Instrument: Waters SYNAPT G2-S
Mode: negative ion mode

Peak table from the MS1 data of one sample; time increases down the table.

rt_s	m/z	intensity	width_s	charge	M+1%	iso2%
698	128.035	3.0e2	5	-	-	-
698	433.194	2.6e2	38	-	-	-
698	621.360	2.1e2	14	-	-	-
698	323.105	1.9e2	11	-	-	-
698	237.917	1.8e2	11	-	-	-
698	237.110	1.8e2	12	-	-	-
698	465.319	1.7e2	15	-	-	-
698	176.884	1.7e2	17	-	-	-
698	667.511	1.4e2	13	-	-	-
698	311.258	1.4e2	16	-	-	-
698	207.069	1.4e2	15	-	-	-
698	351.048	1.2e2	7	-	-	-
699	571.347	6.4e2	5	-	-	-
699	909.676	3.8e2	32	-	-	-
699	439.379	3.6e2	11	-	-	-
699	174.952	3.5e2	6	-	-	-
699	805.616	2.9e2	7	-	-	-
699	600.379	1.8e2	7	-	-	-
699	308.096	1.7e2	8	-	-	-
699	292.986	1.7e2	19	-	-	-
700	239.067	4.7e2	21	-	-	-
700	256.824	2.0e2	16	-	-	-
700	344.875	1.8e2	16	-	-	-
700	987.787	1.3e2	12	-	-	-
700	405.299	1.2e2	16	-	-	-
700	207.897	1.1e2	11	-	-	-
701	525.302	2.7e2	17	-	-	-
701	214.912	1.7e2	16	-	-	-
701	137.892	1.1e2	14	-	-	-
702	607.342	3.6e2	7	-	-	-
702	465.307	3.5e2	16	-	-	-
702	172.958	3.2e2	23	-	-	-
702	215.859	2.5e2	13	-	-	-
702	309.143	2.2e2	11	-	-	-
702	481.424	1.5e2	12	-	-	-
703	201.849	2.1e2	14	-	-	-
703	282.028	2.0e2	17	-	-	-
703	266.852	1.8e2	16	-	-	-
703	134.062	1.8e2	22	-	-	-
703	177.895	1.7e2	22	-	-	-
703	239.127	1.5e2	16	-	-	-
703	367.218	1.1e2	18	-	-	-
705	137.025	5.6e2	7	-	-	-
705	920.701	4.5e2	5	1	67	-
705	410.860	4.0e2	14	-	-	-
705	215.129	2.6e2	40	-	-	-
705	340.207	2.2e2	14	-	-	-
705	220.846	2.1e2	9	-	-	-
705	94.926	1.3e2	13	-	-	-
706	411.346	4.5e2	8	-	-	-
706	181.002	3.7e2	33	-	-	-
706	400.832	2.2e2	5	-	-	-
706	236.842	1.7e2	26	-	-	-
706	129.976	1.7e2	11	-	-	-
706	527.324	1.6e2	11	-	-	-
707	277.068	3.4e2	12	-	-	-
707	920.707	3.4e2	16	-	-	-
707	472.335	1.8e2	10	-	-	-
707	93.035	1.6e2	21	-	-	-
708	267.233	4.1e2	9	-	-	-
708	242.176	3.7e2	25	-	-	-
708	439.376	3.2e2	6	-	-	-
708	383.317	2.9e2	6	-	-	-
708	491.335	2.2e2	14	-	-	-
708	396.251	1.3e2	14	-	-	-
709	128.011	2.4e2	8	-	-	-
709	386.900	2.3e2	18	-	-	-
709	269.209	2.1e2	14	-	-	-
709	458.695	1.8e2	24	-	-	-
709	429.284	1.6e2	11	-	-	-
709	405.068	1.5e2	5	-	-	-
709	318.911	1.5e2	12	-	-	-
709	555.351	1.1e2	6	-	-	-
709	324.813	1.1e2	9	-	-	-
710	614.395	3.2e2	11	-	-	-
710	400.826	1.7e2	6	-	-	-
711	223.028	3.1e2	24	-	-	-
711	178.902	2.8e2	13	-	-	-
711	340.759	1.7e2	10	-	-	-
711	165.041	1.4e2	8	-	-	-
712	919.708	5.2e2	12	-	-	-
712	276.171	3.1e2	20	-	-	-
712	400.733	2.2e2	10	-	-	-
712	478.844	1.7e2	13	-	-	-
712	197.991	1.3e2	24	-	-	-
713	471.331	3.8e2	13	-	-	-
713	233.155	3.2e2	15	-	-	-
713	352.860	2.7e2	6	-	-	-
713	468.818	1.4e2	10	-	-	-
713	214.913	1.3e2	7	-	-	-
713	83.931	1.2e2	14	-	-	-
713	478.848	1.2e2	9	-	-	-
713	342.833	1.1e2	7	-	-	-
714	149.995	4.7e2	11	-	-	-
714	635.376	3.1e2	5	-	-	-
714	263.133	3.1e2	9	-	-	-
714	216.986	1.9e2	11	-	-	-
714	336.786	1.3e2	10	-	-	-
714	429.196	1.2e2	9	-	-	-
714	269.247	1.2e2	8	-	-	-
